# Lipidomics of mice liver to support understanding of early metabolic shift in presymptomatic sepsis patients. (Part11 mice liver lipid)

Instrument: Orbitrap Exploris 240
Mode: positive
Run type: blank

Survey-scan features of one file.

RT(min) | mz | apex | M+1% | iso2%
14.94 | 736.585 | 6.8e4 | - | -
14.94 | 279.159 | 6.0e4 | - | -
14.94 | 389.338 | 4.7e4 | - | -
14.95 | 356.909 | 1.6e5 | - | -
14.95 | 712.644 | 1.4e5 | - | -
14.95 | 346.880 | 1.1e5 | - | -
14.95 | 609.381 | 1.0e5 | - | -
14.95 | 910.663 | 1.0e5 | - | -
14.95 | 757.891 | 9.7e4 | - | -
14.95 | 238.099 | 7.9e4 | - | -
14.95 | 792.575 | 7.8e4 | - | -
14.95 | 658.479 | 7.0e4 | - | -
14.96 | 739.887 | 1.1e5 | - | -
14.96 | 589.517 | 9.0e4 | - | -
14.96 | 301.142 | 8.4e4 | - | -
14.96 | 450.415 | 6.6e4 | - | -
14.98 | 636.478 | 1.0e5 | - | -
14.98 | 624.138 | 9.5e4 | - | -
14.98 | 300.202 | 6.1e4 | - | -
14.98 | 441.887 | 5.9e4 | - | -
14.98 | 427.267 | 5.8e4 | - | -
14.98 | 584.358 | 5.3e4 | - | -
14.99 | 869.646 | 9.9e4 | - | -
14.99 | 952.578 | 9.2e4 | - | -
14.99 | 666.001 | 8.8e4 | - | -
14.99 | 284.331 | 7.8e4 | - | -
14.99 | 701.860 | 7.8e4 | - | -
14.99 | 926.687 | 7.6e4 | - | -
14.99 | 710.519 | 7.5e4 | - | -
14.99 | 214.918 | 6.6e4 | - | -
14.99 | 717.441 | 6.0e4 | - | -
14.99 | 775.065 | 5.9e4 | - | -
14.99 | 627.575 | 5.6e4 | - | -
15.00 | 731.535 | 1.3e5 | - | -
15.00 | 791.587 | 1.1e5 | - | -
15.00 | 643.151 | 9.3e4 | - | -
15.00 | 540.411 | 8.0e4 | - | -
15.00 | 659.480 | 5.8e4 | - | -
15.00 | 964.853 | 5.8e4 | - | -
15.00 | 856.965 | 4.7e4 | - | -
15.01 | 856.306 | 8.5e4 | - | -
15.01 | 585.443 | 7.9e4 | - | -
15.01 | 251.047 | 7.7e4 | - | -
15.01 | 252.951 | 5.8e4 | - | -
15.01 | 705.546 | 5.2e4 | - | -
15.01 | 704.212 | 4.7e4 | - | -
15.01 | 672.526 | 4.7e4 | - | -
15.02 | 751.555 | 1.0e5 | - | -
15.02 | 521.829 | 7.9e4 | - | -
15.02 | 380.337 | 7.7e4 | - | -
15.02 | 765.573 | 7.2e4 | - | -
15.02 | 604.456 | 7.1e4 | - | -
15.02 | 953.583 | 6.7e4 | - | -
15.02 | 565.567 | 5.9e4 | - | -
15.02 | 980.277 | 5.9e4 | - | -
15.02 | 993.744 | 5.0e4 | - | -
15.03 | 749.548 | 9.2e4 | - | -
15.03 | 469.296 | 6.5e4 | - | -
15.04 | 477.301 | 9.1e4 | - | -
15.04 | 762.560 | 8.9e4 | - | -
15.04 | 837.617 | 7.8e4 | - | -
15.04 | 855.970 | 7.2e4 | - | -
15.04 | 661.496 | 6.4e4 | - | -
15.04 | 875.986 | 6.1e4 | - | -
15.04 | 299.062 | 5.9e4 | - | -
15.05 | 817.277 | 1.1e5 | 54 | -
15.05 | 825.604 | 6.0e4 | - | -
15.05 | 950.803 | 5.8e4 | - | -
15.05 | 885.716 | 5.4e4 | - | -
15.05 | 601.472 | 5.3e4 | - | -
15.05 | 436.399 | 5.3e4 | - | -
15.05 | 345.898 | 5.0e4 | - | -
15.06 | 1337.413 | 7.9e4 | 90 | -
15.06 | 469.393 | 6.8e4 | - | -
15.06 | 726.366 | 6.1e4 | - | -
15.07 | 796.582 | 1.0e5 | - | -
15.07 | 772.566 | 8.2e4 | - | -
15.07 | 730.871 | 6.7e4 | - | -
15.07 | 717.023 | 6.2e4 | - | -
15.07 | 777.234 | 6.1e4 | - | -
15.07 | 816.096 | 5.8e4 | - | -
15.07 | 652.661 | 5.5e4 | - | -
15.07 | 576.535 | 5.4e4 | - | -
15.07 | 453.398 | 5.3e4 | - | -
15.07 | 898.666 | 5.3e4 | - | -
15.08 | 921.311 | 1.4e5 | 82 | -
15.08 | 789.079 | 8.3e4 | - | -
15.08 | 604.790 | 7.0e4 | - | -
15.08 | 447.283 | 6.2e4 | - | -
15.08 | 459.362 | 5.1e4 | - | -
15.10 | 808.592 | 1.2e5 | - | -
15.10 | 920.312 | 1.2e5 | - | -
15.10 | 818.592 | 7.0e4 | - | -
15.10 | 491.309 | 6.8e4 | - | -
15.10 | 450.415 | 5.1e4 | - | -
15.11 | 745.546 | 8.9e4 | - | -
15.11 | 702.214 | 8.5e4 | - | -
15.11 | 691.507 | 6.9e4 | - | -
15.11 | 696.686 | 6.7e4 | - | -
15.11 | 934.028 | 5.9e4 | - | -
